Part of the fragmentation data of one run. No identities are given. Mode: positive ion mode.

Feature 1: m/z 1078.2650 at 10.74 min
{"mz": [1078.266,430.903,430.084,371.099,362.920,359.028,358.053,356.062,355.067,299.067,239.081,226.952,225.045,158.968],
 "abundance": [100,2,2,4,3,2,2,3,7,2,2,8,1,1]}

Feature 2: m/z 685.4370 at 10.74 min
{"mz": [685.429,617.566,617.527,616.562,431.092,360.015,359.013,355.073,317.210,239.102,226.957,225.048,167.060,158.971],
 "abundance": [100,6,5,13,6,6,14,6,25,13,8,11,10,6]}

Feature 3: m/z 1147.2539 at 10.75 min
{"mz": [1080.267,1079.266,1078.264,1077.269,616.131,615.130,582.111,581.114,543.115,542.124,541.120,467.088,355.069,226.950],
 "abundance": [37,55,61,57,25,45,21,47,50,70,100,39,22,46]}

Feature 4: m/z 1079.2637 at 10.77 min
{"mz": [1079.265,1077.261,432.071,431.080,430.912,374.089,362.923,361.023,359.026,357.069,356.062,355.064,294.939,226.949],
 "abundance": [97,100,1,1,3,1,3,1,2,3,1,2,1,7]}

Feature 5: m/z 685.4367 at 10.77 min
{"mz": [685.435,682.570,617.569,616.560,429.084,360.018,359.028,355.072,317.198,300.913,299.061,239.092,226.946,167.061],
 "abundance": [100,7,7,13,8,8,21,7,18,8,14,18,8,10]}

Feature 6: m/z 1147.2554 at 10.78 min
{"mz": [1079.273,1079.235,1078.273,1078.225,1077.270,655.133,615.144,582.103,581.116,543.108,542.121,541.117,467.103,239.093],
 "abundance": [26,29,41,33,39,21,29,24,35,30,58,100,25,22]}

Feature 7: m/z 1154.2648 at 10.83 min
{"mz": [1152.557,1152.265,1151.268,1151.085,1137.702,1081.256,610.909,583.097,540.893,430.912,404.907,362.931,239.075,226.950],
 "abundance": [6,100,80,15,6,8,11,6,7,8,7,12,6,33]}

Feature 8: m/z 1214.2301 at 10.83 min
{"mz": [1214.216,1212.243,1212.123,1211.238,1080.263,1080.202,1079.248,1078.245,1077.267,464.890,430.929,362.928,362.891,226.955],
 "abundance": [100,74,14,45,10,12,11,15,20,6,11,11,7,14]}

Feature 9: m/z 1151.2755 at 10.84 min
{"mz": [1151.278,1080.243,583.075,581.114,543.112,543.029,474.947,429.094,355.069,336.899,241.083,239.095,226.950,225.030],
 "abundance": [100,9,9,13,12,8,8,9,9,8,11,28,21,10]}

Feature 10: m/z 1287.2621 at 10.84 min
{"mz": [1287.262,1285.260,1285.191,1154.281,1083.274,692.839,608.859,542.963,430.908,362.919,355.047,240.097,226.949,158.960],
 "abundance": [100,75,47,6,7,6,11,8,12,12,7,10,22,8]}

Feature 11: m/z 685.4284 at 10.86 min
{"mz": [685.436,683.611,620.518,619.514,616.563,429.087,361.028,360.016,359.024,355.056,332.255,317.208,239.096,158.957],
 "abundance": [100,8,6,15,15,7,6,7,15,6,6,9,15,5]}

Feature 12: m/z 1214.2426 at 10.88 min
{"mz": [1214.231,1212.270,1211.253,1211.200,1078.292,1078.257,1077.247,498.891,430.900,362.923,359.019,294.937,239.095,226.948],
 "abundance": [100,50,35,24,6,6,10,8,9,9,6,9,8,21]}

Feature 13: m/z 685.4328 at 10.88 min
{"mz": [685.433,429.091,360.028,359.035,357.055,356.076,317.206,300.060,299.064,239.094,225.043,223.058,158.968,135.007],
 "abundance": [100,8,10,16,6,9,9,5,10,8,7,6,8,6]}

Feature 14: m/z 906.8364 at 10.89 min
{"mz": [603.528,566.887,502.869,498.907,430.902,362.928,294.934,278.077,228.955,227.954,226.953,226.906,216.918,158.965],
 "abundance": [21,7,8,10,26,50,34,19,5,7,100,13,10,13]}

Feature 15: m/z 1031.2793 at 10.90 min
{"mz": [1031.276,313.086,312.102,311.098,311.076,299.062,240.078,239.081,239.030,238.082,237.080,226.951,223.059,158.966],
 "abundance": [38,3,5,5,3,4,5,18,2,23,100,36,2,9]}

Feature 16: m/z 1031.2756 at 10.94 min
{"mz": [1031.271,385.124,312.097,312.074,311.094,299.062,240.068,239.076,238.079,237.079,226.949,223.064,181.077,158.968],
 "abundance": [49,2,2,2,8,2,5,16,34,100,13,2,4,3]}

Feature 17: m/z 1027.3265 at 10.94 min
{"mz": [355.066,312.097,311.096,240.099,240.075,239.080,238.079,237.080,237.016,226.951,226.908,223.061,181.072,167.058],
 "abundance": [2,2,8,1,2,10,20,100,2,9,1,2,2,2]}

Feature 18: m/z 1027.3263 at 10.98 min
{"mz": [385.117,313.106,311.093,240.074,239.079,238.079,237.079,237.006,236.990,226.951,225.045,181.073,163.062,158.968],
 "abundance": [2,2,6,3,11,19,100,2,1,6,1,4,1,2]}

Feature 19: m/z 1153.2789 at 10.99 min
{"mz": [1153.283,1151.289,1150.961,608.881,498.902,474.949,429.092,357.074,356.067,355.035,299.072,270.983,241.096,226.955],
 "abundance": [100,77,2,2,2,3,2,4,2,2,2,2,2,5]}

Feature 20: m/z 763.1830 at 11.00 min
{"mz": [763.178,416.036,361.022,360.029,359.026,355.078,301.058,300.063,299.062,240.099,239.097,226.952,225.045,167.058],
 "abundance": [100,3,7,5,5,3,7,6,12,3,6,4,6,8]}

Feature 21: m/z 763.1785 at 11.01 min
{"mz": [763.179,417.034,361.030,360.032,359.028,355.071,302.060,301.054,300.062,299.060,240.093,239.097,225.042,167.057],
 "abundance": [100,2,4,4,5,2,2,4,4,8,3,5,3,6]}

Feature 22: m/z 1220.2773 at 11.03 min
{"mz": [1154.282,1153.286,1152.292,1151.305,656.136,655.142,655.073,617.142,616.142,615.137,543.124,542.117,541.121,467.105],
 "abundance": [32,40,28,28,27,38,20,24,20,46,43,49,100,41]}

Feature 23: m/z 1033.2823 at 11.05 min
{"mz": [1033.272,1031.278,1031.129,1031.079,1031.032,313.081,270.961,240.091,239.078,238.077,237.085,226.956,167.051,158.962],
 "abundance": [70,100,6,7,4,3,3,4,13,28,19,15,4,7]}

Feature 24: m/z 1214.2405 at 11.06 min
{"mz": [1212.269,1212.186,1212.120,1212.002,1211.257,1152.280,1151.263,689.136,541.132,430.912,362.917,361.050,285.037,226.951],
 "abundance": [89,51,19,14,100,12,18,10,28,21,17,10,12,26]}

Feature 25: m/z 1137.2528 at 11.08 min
{"mz": [1137.249,1135.260,1005.269,1004.275,1003.287,1003.245,1002.252,1001.254,430.914,355.069,300.062,299.076,226.954,226.916],
 "abundance": [100,48,5,5,8,7,8,10,5,6,6,6,17,5]}

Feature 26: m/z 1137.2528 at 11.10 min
{"mz": [1137.257,1135.259,1135.135,1134.960,1005.272,1004.262,1003.278,1002.268,1001.276,1001.189,430.914,357.063,355.055,226.939],
 "abundance": [100,67,11,9,7,10,16,20,17,9,6,6,7,12]}

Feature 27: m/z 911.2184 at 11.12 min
{"mz": [911.217,431.088,429.089,359.025,357.061,356.069,355.067,301.061,299.058,240.099,239.097,226.952,225.046,167.057],
 "abundance": [100,4,5,11,5,8,12,5,7,8,12,12,9,8]}

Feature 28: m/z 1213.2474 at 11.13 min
{"mz": [1213.256,1211.261,1079.344,1079.283,1078.297,1077.292,1077.193,1076.297,1076.209,1075.293,541.114,430.893,429.082,226.953],
 "abundance": [100,71,6,12,24,36,8,32,14,40,8,8,6,25]}

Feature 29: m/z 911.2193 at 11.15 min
{"mz": [911.216,431.083,430.090,429.089,359.027,357.065,356.070,355.068,299.063,240.097,239.094,226.953,225.046,167.058],
 "abundance": [100,4,5,4,8,4,6,10,5,3,8,4,5,5]}

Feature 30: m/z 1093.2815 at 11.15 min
{"mz": [1093.284,1091.288,1090.997,374.097,373.085,371.114,357.063,356.062,355.078,299.065,239.101,239.067,237.071,226.951],
 "abundance": [100,90,3,3,4,3,4,4,6,6,5,4,2,13]}

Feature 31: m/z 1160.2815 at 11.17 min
{"mz": [1095.296,1094.269,1093.294,1092.283,1091.286,669.150,615.144,596.134,595.123,595.074,543.117,542.123,541.123,467.102],
 "abundance": [30,47,77,100,86,22,32,28,65,19,26,39,94,38]}

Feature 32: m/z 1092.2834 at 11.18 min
{"mz": [1092.284,445.093,430.095,429.088,373.100,371.107,359.032,357.056,355.068,299.068,239.087,238.082,237.084,226.951],
 "abundance": [100,3,2,4,3,3,7,3,5,6,3,2,3,3]}

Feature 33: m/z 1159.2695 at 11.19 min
{"mz": [1095.271,1094.285,1093.281,1092.285,1091.288,616.137,615.141,596.129,595.129,543.120,542.118,541.116,521.107,467.105],
 "abundance": [22,43,77,83,100,20,25,44,68,32,49,75,21,40]}

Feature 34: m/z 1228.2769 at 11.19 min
{"mz": [1228.259,1226.303,1225.280,1165.301,1096.285,1095.284,1094.288,1093.294,1092.276,1092.175,1092.119,1091.288,541.118,226.957],
 "abundance": [25,25,11,10,11,30,62,86,100,15,14,92,12,12]}

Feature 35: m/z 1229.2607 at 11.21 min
{"mz": [1227.299,1226.301,1226.244,1166.323,1165.302,1096.286,1095.292,1094.285,1093.277,1093.143,1092.283,1091.288,1091.131,541.122],
 "abundance": [28,12,13,13,17,14,36,70,94,12,100,75,10,21]}

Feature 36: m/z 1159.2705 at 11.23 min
{"mz": [1094.283,1093.282,1092.283,1091.281,615.140,595.131,543.106,542.120,541.125,467.100,371.096,355.068,299.060,237.079],
 "abundance": [57,95,92,97,30,61,37,31,100,40,31,41,38,40]}

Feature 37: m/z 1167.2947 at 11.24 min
{"mz": [1167.311,1165.301,1097.286,1096.280,1095.299,1094.301,597.126,541.124,430.088,357.070,355.066,300.054,237.078,226.948],
 "abundance": [100,92,7,11,12,7,6,6,6,9,7,6,14,10]}

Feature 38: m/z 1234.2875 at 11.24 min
{"mz": [1169.306,1168.299,1167.313,1166.296,1165.295,670.154,669.144,615.139,595.130,543.120,542.126,542.094,541.115,467.095],
 "abundance": [39,78,94,100,94,33,90,44,30,38,41,32,90,47]}

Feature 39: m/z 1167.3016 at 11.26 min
{"mz": [1167.302,1165.299,1165.131,1096.270,1095.271,372.102,371.091,359.035,357.064,356.069,355.072,301.056,239.091,237.078],
 "abundance": [100,85,10,6,9,6,5,6,6,7,10,8,8,9]}

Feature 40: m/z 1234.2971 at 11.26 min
{"mz": [1169.307,1168.305,1167.312,1166.300,1165.301,743.163,671.149,670.144,669.146,615.134,543.121,542.125,541.121,467.103],
 "abundance": [27,62,94,82,76,23,29,40,77,24,45,51,100,30]}

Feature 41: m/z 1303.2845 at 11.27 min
{"mz": [1303.276,1301.318,1301.273,1171.287,1170.325,1169.317,1169.270,1168.307,1167.310,1167.143,1166.313,1166.169,1165.302,226.944],
 "abundance": [24,18,17,7,24,29,26,50,67,10,82,15,100,7]}

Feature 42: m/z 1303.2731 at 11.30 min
{"mz": [1301.348,1301.274,1188.310,1171.294,1170.303,1169.309,1168.305,1168.071,1167.299,1167.198,1166.302,1166.130,1165.313,226.958],
 "abundance": [10,13,5,9,22,33,74,5,94,26,100,10,87,7]}

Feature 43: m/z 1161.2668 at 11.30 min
{"mz": [1092.283,445.118,430.087,429.088,373.085,372.094,371.097,359.026,357.069,356.063,355.069,299.060,239.089,237.079],
 "abundance": [16,28,19,55,29,19,41,35,16,33,100,45,23,62]}

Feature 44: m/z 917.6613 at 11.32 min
{"mz": [917.662,915.661,915.210,915.028,914.220,914.068,913.204,900.661,853.696,477.266,357.167,226.954,218.062,107.940],
 "abundance": [10,7,81,10,100,7,56,7,8,15,8,18,7,6]}

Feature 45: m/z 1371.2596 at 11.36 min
{"mz": [1188.247,1169.283,1168.276,1167.303,1167.193,1166.314,1166.215,1165.298,670.148,669.154,541.125,521.094,226.952,158.967],
 "abundance": [3,4,6,15,4,10,4,11,5,8,10,3,100,29]}

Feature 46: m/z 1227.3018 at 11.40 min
{"mz": [1227.306,1225.302,1225.013,1165.296,1093.285,1092.274,1091.294,669.135,541.123,359.034,359.012,356.056,355.065,299.062],
 "abundance": [100,78,3,15,4,3,4,7,12,3,3,4,6,7]}

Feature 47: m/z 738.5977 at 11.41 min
{"mz": [674.582,672.611,671.614,671.483,670.611,167.047,158.966],
 "abundance": [3,14,38,6,100,4,3]}

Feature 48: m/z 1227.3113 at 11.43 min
{"mz": [1227.306,1225.307,1225.060,1165.318,1093.272,447.130,431.089,373.101,371.100,357.065,356.071,355.069,299.061,225.047],
 "abundance": [100,88,3,3,2,2,3,3,3,4,4,6,3,3]}

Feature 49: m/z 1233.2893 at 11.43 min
{"mz": [1231.300,1230.291,1229.308,1228.318,1168.306,1167.304,1166.310,1165.301,671.150,669.146,615.144,542.122,541.120,467.098],
 "abundance": [50,75,77,30,47,79,85,73,32,70,30,49,100,42]}

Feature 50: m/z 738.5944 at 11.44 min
{"mz": [673.622,672.611,671.614,671.496,671.410,670.728,670.609,670.464,670.400,652.599,415.031,359.030,226.951],
 "abundance": [1,14,50,4,2,1,100,6,2,2,2,3,3]}

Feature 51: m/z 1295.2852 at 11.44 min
{"mz": [1228.313,1227.301,1226.304,1225.309,730.152,729.155,616.141,615.138,543.117,542.119,541.120,467.099,359.058,285.037],
 "abundance": [22,42,38,30,20,30,18,27,42,62,100,32,16,19]}

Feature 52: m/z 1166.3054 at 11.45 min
{"mz": [1166.306,431.086,430.093,429.092,373.074,372.100,371.091,361.030,359.029,356.065,355.068,299.058,239.091,237.082],
 "abundance": [100,8,7,13,10,9,7,8,16,13,27,13,16,23]}

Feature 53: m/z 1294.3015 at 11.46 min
{"mz": [1228.296,1227.310,1226.315,1225.297,730.148,729.150,617.142,616.143,615.142,543.123,542.120,541.118,467.101,285.041],
 "abundance": [24,40,42,35,20,31,16,19,32,30,44,100,44,16]}

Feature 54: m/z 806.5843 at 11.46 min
{"mz": [735.962,675.534,672.607,671.615,671.522,670.610,670.500,670.444,653.568,184.073],
 "abundance": [2,2,13,40,9,100,6,4,2,3]}

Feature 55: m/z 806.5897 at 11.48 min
{"mz": [673.624,672.614,671.618,671.473,670.720,670.616,670.408,158.965],
 "abundance": [4,17,61,3,3,100,2,5]}

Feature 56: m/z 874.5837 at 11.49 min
{"mz": [872.645,671.627,670.587,669.500,264.062,227.964,226.948,168.056,158.967],
 "abundance": [5,18,34,6,11,6,100,5,98]}

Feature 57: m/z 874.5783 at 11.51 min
{"mz": [671.625,671.569,670.616,670.514,670.447,498.851,278.075,264.059,226.955,158.965,144.086],
 "abundance": [12,6,32,8,5,5,5,7,100,88,4]}

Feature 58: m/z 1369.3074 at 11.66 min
{"mz": [1302.337,1301.345,1300.330,1299.320,803.177,617.137,616.144,615.140,544.124,543.119,542.121,541.124,467.099,359.059],
 "abundance": [26,26,29,20,24,20,19,26,19,43,44,100,26,40]}

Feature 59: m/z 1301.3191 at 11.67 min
{"mz": [1301.322,1299.327,1167.300,1166.308,1165.292,446.117,431.079,429.088,373.090,372.097,371.101,357.059,356.072,355.068],
 "abundance": [100,67,5,4,4,3,3,3,3,5,6,4,6,6]}

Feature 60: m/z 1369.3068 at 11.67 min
{"mz": [1302.320,1301.324,1300.325,1299.339,805.168,804.173,803.145,616.142,615.141,543.120,542.120,541.119,467.104,359.054],
 "abundance": [20,28,27,19,14,17,13,20,21,29,39,100,25,28]}

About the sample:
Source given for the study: animalia
MS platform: maXis
Preparation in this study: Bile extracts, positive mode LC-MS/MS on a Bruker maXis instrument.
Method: positive mode LC-MS/MS, maXis
Material: bile
Data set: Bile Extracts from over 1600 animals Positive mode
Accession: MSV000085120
